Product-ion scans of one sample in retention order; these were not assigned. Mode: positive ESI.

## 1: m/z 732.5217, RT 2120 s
256.8169:64,
696.5808:23,
732.5294:100

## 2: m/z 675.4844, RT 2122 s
213.1114:19,
227.1255:20,
447.3015:28,
469.3372:100,
484.3588:44,
640.4669:83

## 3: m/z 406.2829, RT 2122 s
360.2942:2,
360.3237:100

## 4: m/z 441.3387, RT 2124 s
81.0688:8,
101.0442:94,
157.0655:100

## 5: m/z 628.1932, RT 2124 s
73.0488:8,
147.0690:2,
149.0465:4,
190.9957:1,
207.0315:21,
221.0843:2,
223.0614:24,
225.0426:2,
265.0128:2,
267.0016:38,
268.9780:2,
281.0493:28,
297.0742:5,
324.9904:5,
341.0202:29,
355.0703:100,
371.1020:67,
404.1279:2,
429.0707:1,
429.0967:17,
445.1197:22

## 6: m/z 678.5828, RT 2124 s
70.0730:1,
81.0726:2,
115.0888:2,
116.0914:4,
377.3154:3,
378.3134:10,
379.3123:2,
395.3248:7,
396.3159:1,
678.5792:100

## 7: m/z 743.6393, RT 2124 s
95.0844:2,
101.0428:2,
157.0704:29,
158.0666:6,
341.3174:8,
342.2957:6,
342.3159:12,
441.3393:63,
441.3600:26,
442.3401:78,
442.3606:26,
608.5578:14,
608.5821:26,
708.5865:100,
708.6094:78,
708.6609:6,
726.6324:30,
743.6389:27

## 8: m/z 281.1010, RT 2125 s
57.0697:5,
149.0240:50,
150.0247:71,
151.0290:100,
202.0491:68,
202.0591:15,
203.0448:49,
203.0521:54

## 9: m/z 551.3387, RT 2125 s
551.3122:13,
551.3445:88,
551.4179:53,
551.4746:4,
551.5104:53,
551.6005:4,
551.6450:100

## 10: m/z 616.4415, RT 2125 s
67.0573:17,
95.0837:5,
213.1113:61,
343.1576:29,
425.3488:86,
441.3023:33,
441.3241:66,
453.3446:100,
453.3642:94,
469.3603:34,
581.4109:25,
616.4375:52,
616.4471:26

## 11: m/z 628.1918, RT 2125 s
73.0478:5,
133.0115:4,
136.0338:2,
147.0654:8,
191.0007:2,
207.0321:18,
223.0643:33,
250.9667:6,
265.0165:7,
267.0002:40,
281.0474:35,
285.0118:3,
297.0679:2,
297.0828:11,
340.9951:2,
341.0152:13,
341.0308:4,
355.0675:100,
371.1011:77,
404.1334:6,
429.0864:26,
445.1143:7,
445.1250:5,
516.2513:3,
593.1707:4

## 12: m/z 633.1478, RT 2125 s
633.1343:100,
633.3387:5,
633.4782:42

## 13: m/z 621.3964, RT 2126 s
475.3453:100,
475.3623:13,
491.3500:14

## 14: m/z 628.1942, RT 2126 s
73.0494:10,
149.0391:4,
207.0325:30,
223.0618:35,
265.0216:5,
266.9862:7,
266.9991:29,
281.0523:43,
297.0645:3,
297.0857:6,
341.0193:35,
355.0686:100,
371.0972:67,
404.1298:13,
429.0872:15,
429.1059:10,
445.1058:7,
445.1295:11

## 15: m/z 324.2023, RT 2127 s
80.9487:11,
82.9947:13,
123.0003:14,
173.0499:12,
173.0648:4,
201.0557:27,
279.0940:100

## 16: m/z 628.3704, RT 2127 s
73.0520:3,
136.0406:22,
147.0660:4,
207.0282:43,
223.0578:12,
223.0670:3,
267.0018:84,
281.0496:46,
341.0063:23,
355.0486:13,
355.0747:100,
371.0928:51,
371.1125:42,
404.1263:41,
445.1170:58,
516.2283:47,
628.3705:64

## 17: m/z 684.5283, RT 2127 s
73.0459:6,
73.0545:5,
147.0659:28,
207.0282:29,
221.0782:44,
223.0536:4,
267.0009:30,
281.0298:6,
281.0485:9,
283.2695:22,
324.9966:2,
341.0166:100,
355.0759:50,
355.0999:5,
359.0154:5,
400.9833:5,
411.3217:5,
429.0868:99,
429.1093:11,
537.4856:4,
684.5215:16,
684.5359:36

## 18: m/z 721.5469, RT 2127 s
439.2857:4,
721.5542:100

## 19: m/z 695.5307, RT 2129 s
413.2567:12,
413.2834:9,
439.2792:12,
695.5269:100

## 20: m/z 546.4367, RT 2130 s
80.9546:29,
119.0847:55,
511.3600:98,
528.4821:100,
529.3869:75

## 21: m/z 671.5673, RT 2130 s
426.3346:47,
481.4174:100,
524.4684:26,
524.5007:78

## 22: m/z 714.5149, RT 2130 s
283.2622:13,
413.2996:15,
441.3031:64,
455.3501:8,
469.3694:8,
714.5156:100

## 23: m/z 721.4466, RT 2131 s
439.2940:36,
663.4511:4,
663.4771:100

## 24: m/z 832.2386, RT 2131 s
73.0481:6,
196.8720:39,
207.0258:15,
266.9913:34,
281.0580:69,
355.0575:33,
355.0747:100,
415.0399:14

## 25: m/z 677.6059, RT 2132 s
70.0677:15,
95.0843:4,
115.0886:44,
116.0704:7,
263.2358:10,
377.3191:92,
378.2838:4,
378.3032:23,
380.3163:8,
395.3224:100,
397.3317:28,
413.3361:37,
659.5598:26,
659.5837:44

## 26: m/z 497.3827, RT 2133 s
57.0728:14,
99.1143:2,
127.1115:2,
497.3847:100

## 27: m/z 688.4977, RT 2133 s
97.1000:6,
184.8798:6,
222.0805:9,
227.1260:47,
245.1314:7,
313.2716:8,
313.2853:3,
326.9627:11,
342.0249:11,
397.2034:28,
397.2374:17,
415.2402:25,
431.0928:3,
431.1104:3,
432.0793:6,
483.3708:73,
497.3921:7,
653.4354:21,
653.4647:100,
671.4835:11,
688.4971:4

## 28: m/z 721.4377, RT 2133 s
439.2639:8,
439.2964:12,
491.2939:2,
549.3417:2,
663.4832:100

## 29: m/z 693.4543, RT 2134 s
648.5998:5,
693.4495:100

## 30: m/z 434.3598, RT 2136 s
149.0231:4,
388.3055:14,
388.3533:100

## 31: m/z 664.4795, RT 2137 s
87.0647:1,
104.0755:1,
115.0953:1,
134.9947:1,
171.1183:6,
193.0806:3,
215.0817:3,
215.0936:10,
233.1046:4,
327.0942:1,
328.0904:1,
400.3137:4,
429.3512:4,
495.2733:12,
496.2769:21,
496.3054:1,
552.3353:9,
608.3932:10,
647.4430:6,
664.4808:100

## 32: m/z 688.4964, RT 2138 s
171.1033:24,
209.0270:4,
227.1276:46,
343.0279:19,
358.0590:11,
397.2199:100,
415.2260:44,
483.3595:80,
483.3797:6,
653.4474:30,
653.4792:64,
671.4796:11

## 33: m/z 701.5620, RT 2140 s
456.3545:6,
701.5562:100

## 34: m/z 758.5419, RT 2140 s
73.0487:3,
73.0571:1,
147.0640:21,
207.0344:19,
221.0841:62,
267.0015:16,
281.0217:4,
281.0492:100,
326.9483:5,
326.9693:12,
341.0108:58,
355.0676:24,
400.9751:5,
415.0190:26,
415.0373:20,
415.0532:5,
429.0722:11,
429.0952:33,
429.1080:5,
439.3422:3,
497.3731:6,
503.1008:57,
503.1242:12,
758.5339:44

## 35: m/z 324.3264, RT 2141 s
80.9505:21,
95.0885:10,
95.0954:5,
201.0462:7,
279.0901:100

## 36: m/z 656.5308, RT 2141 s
133.0879:16,
371.2218:10,
383.2297:4,
383.2670:7,
638.5904:18,
639.5134:18,
656.5250:100

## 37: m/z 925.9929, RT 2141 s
198.2051:6,
198.2224:9,
199.2246:8,
926.0004:100

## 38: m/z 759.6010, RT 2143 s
207.0291:5,
256.8174:41,
281.0454:12,
281.0596:12,
282.0535:43,
341.0045:48,
492.6522:92,
504.1155:17,
696.5541:10,
759.6088:100

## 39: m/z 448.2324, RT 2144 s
149.0274:4,
292.1358:35,
370.1720:26,
370.1827:100

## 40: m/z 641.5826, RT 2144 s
283.2601:100,
284.2672:51,
284.2781:13,
289.9228:6

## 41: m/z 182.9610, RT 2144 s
51.9469:11,
55.9368:4,
56.9451:23,
67.9367:12,
80.9747:48,
98.9827:30,
115.0516:100,
128.0527:34,
168.0738:20

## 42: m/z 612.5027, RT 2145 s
73.0475:13,
149.0602:12,
221.0817:33,
223.0850:21,
265.0221:10,
266.9967:40,
267.9994:20,
268.9944:52,
281.0519:66,
282.0570:35,
282.2652:8,
283.0469:56,
283.2524:8,
311.3062:13,
328.2935:20,
328.9434:9,
355.0684:100,
356.0499:12,
356.0690:56,
357.0628:87,
357.0775:34,
373.0934:12,
402.9796:24,
403.0031:14,
417.0345:13,
417.0639:15,
595.4803:13,
595.5096:9

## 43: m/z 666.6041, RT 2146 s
283.2636:43,
297.2889:1,
309.2766:40,
558.6021:3,
666.6107:100

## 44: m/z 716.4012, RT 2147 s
119.0904:7,
133.0611:16,
313.1380:31,
411.1903:18,
411.2089:9,
431.2100:27,
565.3152:21,
699.3499:81,
699.3699:23,
699.3875:100

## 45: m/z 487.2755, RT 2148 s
72.0834:8,
120.0832:44,
487.2820:100

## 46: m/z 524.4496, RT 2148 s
81.0714:7,
89.0605:20,
110.0636:5,
133.0837:6,
133.0924:24,
177.1190:3,
313.3134:32,
507.4086:27,
507.4284:100,
524.4526:36

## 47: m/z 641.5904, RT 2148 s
174.0168:2,
184.8822:2,
283.2597:31,
283.2787:6,
284.2470:2,
284.2685:27,
497.3843:3,
641.5837:100

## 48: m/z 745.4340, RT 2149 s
119.0888:100

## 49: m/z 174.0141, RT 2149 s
59.9321:100,
68.0502:71,
69.0457:72,
71.0613:36,
76.0254:56,
86.0936:40,
127.0494:97

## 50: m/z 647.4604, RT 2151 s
147.1120:4,
283.2611:1,
291.1114:2,
647.4687:100

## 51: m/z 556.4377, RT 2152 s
55.0579:8,
72.0864:17,
80.9507:28,
89.0612:10,
254.8238:16,
283.2591:87,
311.2857:100,
311.3013:91,
371.2178:99,
371.2436:60,
539.4226:48,
539.4439:24,
556.4343:73

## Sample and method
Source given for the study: vinegar
Acquired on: Agilent 5977B,  TripleTOF5600
Sample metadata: material: commercial vinegar
Study: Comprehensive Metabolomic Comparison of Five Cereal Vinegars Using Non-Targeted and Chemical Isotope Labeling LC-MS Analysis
